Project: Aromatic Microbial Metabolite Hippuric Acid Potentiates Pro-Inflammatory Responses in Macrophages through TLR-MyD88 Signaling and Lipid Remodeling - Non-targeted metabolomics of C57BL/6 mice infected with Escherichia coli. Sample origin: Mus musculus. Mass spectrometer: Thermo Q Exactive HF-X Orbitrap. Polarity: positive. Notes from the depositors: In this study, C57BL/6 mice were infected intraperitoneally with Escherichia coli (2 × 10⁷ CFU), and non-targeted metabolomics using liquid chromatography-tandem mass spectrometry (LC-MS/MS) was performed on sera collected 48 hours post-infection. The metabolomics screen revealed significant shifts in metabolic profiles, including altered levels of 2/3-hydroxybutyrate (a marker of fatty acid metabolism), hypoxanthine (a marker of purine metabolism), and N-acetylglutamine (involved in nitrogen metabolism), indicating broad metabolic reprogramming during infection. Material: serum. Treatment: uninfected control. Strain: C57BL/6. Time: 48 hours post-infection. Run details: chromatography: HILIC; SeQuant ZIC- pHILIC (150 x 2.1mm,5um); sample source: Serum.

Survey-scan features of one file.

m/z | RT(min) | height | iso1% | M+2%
146.118 | 4.24 | 3.0e6 | 6 | -
227.125 | 4.26 | 4.9e6 | 7 | -
181.053 | 4.26 | 2.5e6 | 8 | -
325.154 | 4.26 | 1.4e6 | - | -
95.061 | 4.26 | 5.4e5 | - | -
214.100 | 4.26 | 4.5e5 | - | -
352.198 | 4.26 | 4.1e5 | - | -
111.056 | 4.26 | 3.7e5 | - | -
136.048 | 4.26 | 3.1e5 | - | -
208.099 | 4.28 | 7.0e5 | - | -
88.076 | 4.30 | 3.1e6 | - | -
146.118 | 4.30 | 2.6e6 | - | -
315.159 | 4.30 | 3.2e5 | - | -
100.112 | 4.30 | 3.2e5 | - | -
115.075 | 4.32 | 3.6e5 | - | -
83.049 | 4.34 | 1.4e6 | - | -
345.087 | 4.34 | 6.6e5 | 24 | -
141.066 | 4.36 | 3.7e6 | 10 | -
242.114 | 4.36 | 6.9e5 | - | -
163.043 | 4.36 | 3.3e5 | - | -
157.067 | 4.36 | 3.2e5 | - | -
210.115 | 4.37 | 4.3e6 | 6 | -
126.066 | 4.37 | 2.3e6 | - | -
118.050 | 4.37 | 2.0e6 | - | -
209.118 | 4.37 | 1.0e6 | - | -
101.041 | 4.37 | 9.0e5 | - | -
130.087 | 4.37 | 8.3e5 | - | -
193.088 | 4.37 | 8.3e5 | - | -
212.099 | 4.37 | 8.3e5 | - | -
354.174 | 4.37 | 5.1e5 | - | -
114.070 | 4.37 | 5.0e5 | - | -
280.163 | 4.37 | 4.9e5 | - | -
168.123 | 4.39 | 5.6e6 | - | -
191.078 | 4.39 | 1.7e6 | - | -
114.069 | 4.39 | 1.6e6 | - | -
114.069 | 4.39 | 1.3e6 | - | -
276.181 | 4.39 | 4.8e5 | - | -
76.039 | 4.39 | 4.3e5 | - | -
114.073 | 4.39 | 3.9e5 | - | -
88.076 | 4.41 | 3.6e6 | - | -
138.055 | 4.43 | 3.0e6 | 7 | -
115.087 | 4.43 | 1.5e6 | - | -
219.104 | 4.45 | 5.9e5 | - | -
127.056 | 4.45 | 4.0e5 | - | -
119.071 | 4.47 | 6.7e6 | - | -
101.060 | 4.47 | 6.1e6 | - | -
237.114 | 4.47 | 4.9e6 | 10 | -
253.145 | 4.47 | 1.9e6 | 9 | 42
236.118 | 4.47 | 1.1e6 | - | -
259.096 | 4.47 | 8.0e5 | - | -
340.178 | 4.47 | 6.5e5 | - | -
398.200 | 4.47 | 5.4e5 | - | -
159.063 | 4.49 | 5.7e5 | - | -
186.094 | 4.49 | 5.3e5 | - | -
201.093 | 4.49 | 5.2e5 | - | -
212.102 | 4.49 | 3.4e5 | - | -
381.174 | 4.50 | 5.8e5 | - | -
146.981 | 4.50 | 5.1e5 | - | -
271.093 | 4.50 | 4.1e5 | - | -
82.065 | 4.50 | 3.1e5 | - | -
257.085 | 4.50 | 3.0e5 | - | -
119.071 | 4.52 | 7.4e6 | 4 | -
171.113 | 4.52 | 6.7e6 | - | -
88.076 | 4.52 | 3.5e6 | - | -
280.144 | 4.52 | 1.9e6 | 11 | -
384.204 | 4.52 | 1.3e6 | 20 | -
263.130 | 4.52 | 1.0e6 | - | -
303.123 | 4.52 | 8.0e5 | - | -
526.294 | 4.52 | 4.6e5 | - | -
383.208 | 4.52 | 3.8e5 | - | -
101.060 | 4.54 | 7.2e6 | 6 | -
141.114 | 4.54 | 5.2e6 | - | -
83.049 | 4.54 | 3.9e6 | 7 | -
298.167 | 4.54 | 2.7e6 | 11 | -
71.049 | 4.54 | 1.8e6 | - | -
252.125 | 4.54 | 1.3e6 | 9 | -
258.081 | 4.54 | 1.2e6 | - | -
160.097 | 4.54 | 9.5e5 | - | -
425.200 | 4.54 | 6.7e5 | - | -
245.119 | 4.54 | 4.1e5 | - | -
112.076 | 4.54 | 3.3e5 | - | -
158.118 | 4.56 | 5.0e6 | 7 | -
239.106 | 4.56 | 2.1e6 | - | -
89.060 | 4.56 | 1.2e6 | - | -
312.183 | 4.56 | 4.1e5 | - | -
251.129 | 4.56 | 4.0e5 | - | -
282.144 | 4.58 | 8.2e5 | 18 | -
161.092 | 4.58 | 3.8e5 | - | -
402.141 | 4.58 | 3.7e5 | - | -
58.262 | 4.58 | 3.3e5 | - | -
297.171 | 4.60 | 6.2e5 | - | -
478.293 | 4.60 | 3.8e5 | - | -
166.073 | 4.62 | 5.7e6 | 5 | -
152.128 | 4.62 | 3.2e6 | - | -
111.067 | 4.62 | 3.7e5 | - | -
130.087 | 4.64 | 9.6e5 | - | -
187.108 | 4.64 | 3.2e5 | - | -
130.050 | 4.65 | 3.9e6 | 4 | -
197.114 | 4.65 | 2.0e6 | - | -
113.035 | 4.65 | 8.2e5 | - | -
